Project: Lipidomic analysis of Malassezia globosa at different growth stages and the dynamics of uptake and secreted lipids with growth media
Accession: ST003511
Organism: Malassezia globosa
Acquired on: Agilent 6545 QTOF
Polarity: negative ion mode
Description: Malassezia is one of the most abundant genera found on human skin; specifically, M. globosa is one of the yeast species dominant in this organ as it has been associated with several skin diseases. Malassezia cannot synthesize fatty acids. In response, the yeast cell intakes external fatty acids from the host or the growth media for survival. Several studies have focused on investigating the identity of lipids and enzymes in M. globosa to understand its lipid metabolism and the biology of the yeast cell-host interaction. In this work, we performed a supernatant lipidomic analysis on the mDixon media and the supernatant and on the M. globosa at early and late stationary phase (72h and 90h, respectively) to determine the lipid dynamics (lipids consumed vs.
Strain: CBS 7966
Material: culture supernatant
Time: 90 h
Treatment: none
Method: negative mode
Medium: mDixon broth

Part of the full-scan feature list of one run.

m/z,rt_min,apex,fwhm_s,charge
340.205,7.56,3.9e3,4,1
165.041,7.57,3.6e3,6,-
239.060,7.57,3.2e3,5,1
457.300,7.63,4.6e3,4,-
203.016,7.68,3.9e3,12,-
281.250,7.70,1.0e4,5,1
726.533,7.73,6.4e3,4,1
1033.988,7.78,7.8e4,77,-
529.303,7.81,4.6e3,4,1
725.642,7.81,4.1e3,3,1
762.602,7.81,4.1e3,4,1
498.312,7.82,1.3e4,4,-
473.311,7.82,7.7e3,3,-
472.312,7.82,5.6e3,3,-
543.301,7.82,5.3e3,4,1
443.302,7.82,4.5e3,4,-
457.300,7.82,7.2e4,3,1
723.599,7.82,4.3e4,2,1
499.309,7.82,1.9e4,4,1
456.303,7.82,1.7e4,3,-
745.612,7.82,1.6e4,4,1
559.236,7.82,9.9e3,2,1
722.601,7.82,8.9e3,2,-
403.308,7.82,3.2e3,2,1
471.299,7.83,9.4e3,4,-
470.300,7.83,5.2e3,4,-
470.315,7.83,3.6e3,3,-
515.322,7.83,3.5e3,14,-
542.304,7.83,3.5e3,5,-
513.361,7.83,3.4e3,3,1
471.313,7.83,5.5e3,2,-
497.315,7.83,4.0e3,4,-
130.017,7.99,4.9e3,64,-
205.014,8.04,5.7e3,63,-
203.016,8.04,4.5e3,49,-
765.570,8.05,4.1e3,4,1
159.009,8.06,1.2e4,65,-
130.996,8.21,5.8e3,50,-
175.003,8.24,4.0e3,34,-
202.019,8.24,4.9e3,49,-
